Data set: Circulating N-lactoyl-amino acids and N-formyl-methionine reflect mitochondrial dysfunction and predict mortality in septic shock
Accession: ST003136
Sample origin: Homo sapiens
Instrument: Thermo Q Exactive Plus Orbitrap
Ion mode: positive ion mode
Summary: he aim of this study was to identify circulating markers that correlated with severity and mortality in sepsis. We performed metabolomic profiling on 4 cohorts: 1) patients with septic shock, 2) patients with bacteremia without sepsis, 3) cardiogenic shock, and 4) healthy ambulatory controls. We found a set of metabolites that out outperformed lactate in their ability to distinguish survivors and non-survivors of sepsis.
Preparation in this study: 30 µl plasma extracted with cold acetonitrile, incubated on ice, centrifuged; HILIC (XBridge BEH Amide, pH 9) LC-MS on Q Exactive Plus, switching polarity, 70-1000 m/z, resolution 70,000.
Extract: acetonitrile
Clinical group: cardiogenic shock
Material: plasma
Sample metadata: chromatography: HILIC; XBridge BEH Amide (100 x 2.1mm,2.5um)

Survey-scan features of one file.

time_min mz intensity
1.66 124.043 3.1e5
1.66 365.232 2.9e5
1.66 166.053 2.5e5
1.66 164.070 2.2e5
1.66 594.485 1.8e5
1.66 844.653 1.7e5
1.66 552.402 1.5e5
1.66 85.028 1.4e5
1.68 358.295 5.5e5
1.68 548.372 5.2e5
1.68 271.242 4.8e5
1.68 104.106 2.6e5
1.68 464.313 2.1e5
1.70 438.297 4.0e5
1.70 510.392 3.9e5
1.70 580.409 2.7e5
1.70 582.423 2.1e5
1.70 444.369 1.6e5
1.70 390.263 1.4e5
1.70 566.322 1.3e5
1.72 366.263 9.5e5
1.72 542.322 8.6e5
1.72 991.671 7.4e5
1.72 508.340 4.5e5
1.72 528.309 4.0e5
1.72 578.391 3.7e5
1.72 442.352 2.8e5
1.72 302.215 2.5e5
1.72 86.096 2.3e5
1.72 124.083 1.9e5
1.72 391.284 1.8e5
1.72 438.321 1.2e5
1.72 130.083 9.7e4
1.74 554.392 6.3e5
1.74 416.316 2.6e5
1.74 534.295 2.0e5
1.74 440.337 1.7e5
1.74 504.308 1.6e5
1.76 330.263 3.5e5
1.76 818.637 1.7e5
1.76 87.174 1.3e5
1.76 416.336 1.2e5
1.76 500.276 9.7e4
1.76 875.788 8.3e4
1.76 840.621 7.8e4
1.76 172.071 6.2e4
1.76 124.039 5.8e4
1.76 900.798 5.7e4
1.78 137.071 1.1e6
1.78 340.248 1.1e6
1.78 80.049 9.2e5
1.78 454.292 6.3e5
1.78 285.123 3.3e5
1.78 414.321 2.4e5
1.78 184.060 2.2e5
1.78 179.128 2.2e5
1.78 136.076 1.9e5
1.78 139.086 9.6e4
1.78 691.266 5.9e4
1.80 468.308 8.8e5
1.80 132.102 1.8e5
1.82 424.342 1.0e6
1.82 158.117 6.3e5
1.82 427.361 5.3e5
1.82 192.105 3.6e5
1.82 195.113 2.6e5
1.82 218.092 2.1e5
1.82 128.107 2.1e5
1.82 904.590 1.9e5
1.82 627.534 1.8e5
1.82 102.055 1.0e5
1.82 141.102 9.0e4
1.82 408.310 7.9e4
1.82 127.112 7.2e4
1.82 125.015 7.0e4
1.82 848.769 6.3e4
1.82 169.133 6.2e4
1.84 398.326 7.0e5
1.84 144.102 5.9e5
1.84 187.144 4.3e5
1.84 689.558 2.7e5
1.84 156.102 2.4e5
1.84 673.527 2.0e5
1.84 591.317 1.5e5
1.84 185.092 1.2e5
1.84 874.784 1.2e5
1.84 146.060 1.1e5
1.84 177.102 8.6e4
1.84 466.278 8.1e4
1.84 116.107 7.7e4
1.84 538.260 7.4e4
1.84 101.072 7.2e4
1.84 677.549 7.2e4
1.84 122.096 6.9e4
1.84 324.099 6.5e4
1.84 179.118 6.0e4
1.84 169.122 6.0e4
1.86 396.311 2.9e5
1.86 522.287 2.7e5
1.86 188.092 2.3e5
1.86 97.040 1.2e5
1.86 149.071 1.1e5
1.86 466.291 1.0e5
1.86 499.320 9.5e4
1.86 876.798 9.3e4
1.86 192.159 9.2e4
1.86 575.372 8.9e4
1.86 145.076 6.5e4
1.86 135.117 6.0e4
1.86 413.309 6.0e4
1.88 86.060 8.3e5
1.88 372.311 4.4e5
1.88 394.295 3.6e5
1.88 524.092 2.1e5
1.88 225.999 1.7e5
1.88 766.983 1.5e5
1.88 339.201 1.2e5
1.88 115.087 5.9e4
1.90 115.050 2.8e5
1.90 392.278 2.5e5
1.90 141.066 2.4e5
1.90 185.103 2.2e5
1.90 358.295 1.9e5
1.90 481.348 1.1e5
1.90 199.144 9.0e4
1.90 361.183 8.9e4
1.90 144.982 8.6e4
1.90 182.069 8.5e4
1.90 124.076 7.5e4
1.90 330.246 7.3e4
1.90 196.097 6.3e4
1.90 155.081 5.7e4
1.92 190.089 1.5e5
1.92 135.092 8.4e4
1.92 222.098 7.1e4
1.94 178.089 4.6e5
1.94 173.071 1.3e5
1.96 175.086 1.0e6
1.96 225.069 6.4e5
1.96 223.053 4.8e5
1.96 174.112 3.4e5
1.96 302.214 1.9e5
1.96 283.175 1.4e5
1.96 148.097 6.1e4
1.96 124.052 5.9e4
1.96 390.263 5.8e4
1.98 256.175 2.6e5
1.98 133.101 2.5e5
1.98 158.060 1.0e5
1.98 571.358 8.1e4
1.98 132.044 6.7e4
1.98 283.122 6.6e4
2.00 195.123 1.1e6
2.00 239.149 8.2e5
2.00 300.201 2.7e5
2.00 142.086 1.8e5
2.00 227.183 1.3e5
2.00 148.039 1.2e5
2.00 143.081 1.1e5
2.00 877.803 6.1e4
2.02 244.190 8.1e5
2.02 344.227 2.1e5
2.02 165.066 1.5e5
2.02 185.117 1.2e5
2.02 172.097 9.5e4
2.02 466.352 9.1e4
2.02 133.086 8.5e4
2.02 337.142 8.1e4
2.02 582.423 7.7e4
2.02 488.075 6.6e4
2.04 76.076 1.9e5
2.04 101.060 1.4e5
2.04 167.118 6.8e4
2.04 478.197 6.8e4
2.04 227.175 5.9e4
2.04 195.138 5.7e4
2.06 243.181 1.2e6
2.06 125.107 1.1e6
2.06 207.110 1.0e6
2.06 226.180 9.7e5
2.06 143.118 5.4e5
2.06 186.126 2.5e5
2.06 652.004 2.1e5
2.06 223.084 2.0e5
2.06 388.254 2.0e5
2.06 125.071 1.9e5
2.06 98.060 1.8e5
2.06 168.123 1.7e5
2.06 476.306 1.6e5
2.06 432.280 1.4e5
2.06 140.068 1.2e5
2.06 89.060 1.1e5
2.06 564.358 1.0e5
2.06 217.105 7.8e4
2.06 302.244 7.2e4
2.06 93.021 7.0e4
2.06 169.035 6.2e4
2.06 887.562 5.7e4
2.06 472.275 5.7e4
2.08 151.096 7.2e5
2.08 173.128 6.7e5
2.08 251.175 6.6e5
2.08 298.097 2.2e5
2.08 199.108 1.7e5
2.08 904.589 1.6e5
2.08 496.370 1.2e5
2.08 266.172 1.1e5
2.08 85.028 9.9e4
2.08 79.021 8.0e4
2.08 131.118 7.1e4
2.08 348.274 6.8e4
2.08 314.147 5.5e4
2.10 116.070 4.7e5
2.10 212.118 1.1e5
2.10 195.149 9.9e4
2.12 104.070 4.6e5
2.12 126.066 6.8e4
2.14 72.044 5.9e4
2.14 127.050 5.9e4
2.16 116.071 7.5e5
2.16 307.201 2.7e5
2.16 271.242 2.0e5
2.16 239.139 1.5e5
2.16 134.060 1.4e5
2.16 510.392 1.3e5
2.16 159.113 1.3e5
2.16 520.299 1.2e5
2.16 780.455 9.0e4
2.16 226.082 8.4e4
2.16 167.081 8.0e4
2.16 101.035 7.7e4
2.18 195.113 4.4e5
2.18 153.074 4.3e5
2.18 508.376 4.1e5
2.18 75.055 3.8e5
2.18 330.263 2.8e5
2.18 341.251 2.6e5
2.18 123.047 1.6e5
2.18 550.386 1.3e5
2.18 658.286 1.3e5
2.18 153.002 1.1e5
2.18 410.290 8.5e4
2.18 193.097 8.5e4
2.18 608.384 8.0e4
2.18 149.063 6.4e4
2.18 334.147 5.8e4
2.20 104.071 1.3e6
2.20 510.355 5.2e5
2.20 480.344 4.4e5
2.20 220.060 3.5e5
2.20 366.263 3.5e5
2.20 570.355 3.1e5
2.20 104.107 1.9e5
2.20 546.119 1.6e5
2.20 153.054 1.4e5
2.20 520.380 1.3e5
2.20 572.370 1.3e5
2.20 520.372 1.1e5
2.20 478.328 1.1e5
2.20 87.044 8.8e4
2.20 109.052 8.6e4
2.20 502.324 7.7e4
2.20 251.127 6.8e4
2.20 105.037 6.5e4
2.20 488.086 6.3e4
2.20 599.249 5.5e4
2.22 194.103 1.1e6
2.22 568.339 7.2e5
2.22 526.292 5.1e5
2.22 164.074 4.9e5
2.22 597.286 4.9e5
2.22 237.069 3.5e5
2.22 153.057 2.5e5
2.22 483.327 1.9e5
2.22 194.092 1.8e5
2.22 85.028 1.5e5
2.22 548.372 1.5e5
2.22 110.060 1.4e5
2.22 153.044 1.1e5
2.22 566.321 1.1e5
2.22 92.037 1.1e5
2.22 153.086 1.0e5
2.22 171.063 9.9e4
2.22 208.108 8.5e4
2.22 466.329 8.0e4
2.22 337.175 7.2e4
2.22 440.337 6.9e4
2.22 444.368 6.8e4
2.22 316.267 6.4e4
2.22 548.116 6.3e4
2.22 506.064 6.1e4
2.22 230.140 5.8e4
2.24 546.355 1.1e6
2.24 130.159 4.1e5
2.24 329.251 3.1e5
2.24 412.305 2.9e5
2.24 333.144 2.2e5
2.24 167.073 2.1e5
2.24 469.312 1.5e5
2.24 442.352 1.4e5
2.24 326.061 1.2e5
2.24 122.060 1.1e5
2.24 166.086 1.0e5
2.24 134.081 9.4e4
2.24 676.004 8.4e4
2.24 344.270 7.7e4
2.24 365.254 6.4e4
2.24 501.080 6.2e4
2.24 198.031 6.1e4
2.24 783.982 5.6e4
2.26 154.063 7.1e5
2.26 172.037 2.3e5
2.26 511.358 1.7e5
2.26 508.340 1.6e5
2.26 196.071 1.4e5
2.26 438.297 1.1e5
2.26 455.296 1.0e5
2.26 212.164 9.3e4
2.26 464.313 7.2e4
2.26 328.058 6.8e4
2.26 502.074 6.8e4
2.26 484.364 6.2e4
2.26 163.042 6.0e4
2.26 124.083 6.0e4
2.28 211.107 1.7e5
2.28 580.408 1.2e5
2.30 130.086 4.9e5
2.30 86.096 2.2e5
2.30 416.337 1.3e5
2.30 560.310 8.2e4
2.30 227.066 7.8e4
2.30 130.065 7.6e4
2.30 471.197 6.7e4
2.32 542.321 7.9e5
2.32 554.392 3.4e5
2.32 123.092 2.0e5
2.32 500.077 1.9e5
2.32 991.671 1.9e5
2.32 113.071 1.7e5
2.32 173.078 1.6e5
2.32 528.309 1.5e5
2.32 578.391 1.4e5
2.34 268.191 1.0e6
2.34 108.044 3.6e5
2.34 316.240 3.0e5
2.34 127.087 2.2e5
2.34 414.321 1.5e5
2.34 92.049 1.1e5
2.34 504.307 1.0e5
2.34 448.305 9.3e4
2.34 119.085 6.6e4
2.34 135.055 5.9e4
2.36 482.324 6.5e5
2.36 468.308 5.4e5
2.36 479.296 3.8e5
2.36 124.076 3.1e5
2.36 223.105 2.9e5
2.36 534.295 2.9e5
2.36 241.093 2.5e5
2.36 499.348 2.4e5
2.36 416.316 2.1e5
2.36 191.022 1.7e5
2.36 558.295 1.7e5
2.36 527.296 1.6e5
2.36 166.107 6.7e4
2.36 147.003 6.7e4
2.38 502.292 8.4e5
2.38 480.308 6.3e5
2.38 218.150 5.9e5
2.38 482.360 4.7e5
2.38 259.176 3.6e5
2.38 595.348 2.4e5
2.38 194.081 1.5e5
2.38 182.078 1.3e5
2.38 141.102 7.8e4
2.38 605.926 7.7e4
2.38 305.149 7.5e4
2.38 98.096 6.3e4
2.38 94.065 5.9e4
2.38 489.036 5.7e4
2.38 176.071 5.6e4
2.40 151.061 3.2e5
2.40 269.194 1.7e5
2.40 530.088 1.2e5
2.40 104.992 1.1e5
2.40 230.175 6.9e4
2.42 274.183 1.2e5
2.42 251.077 9.9e4
2.42 137.046 9.2e4
2.42 162.055 7.6e4
2.42 524.274 6.2e4
2.44 112.051 1.5e5
2.44 95.024 1.4e5
2.44 129.066 1.3e5
2.44 168.113 1.2e5
2.44 157.097 1.2e5
2.44 500.275 1.2e5
2.44 514.093 8.1e4
2.44 185.092 6.2e4
2.44 148.097 6.2e4
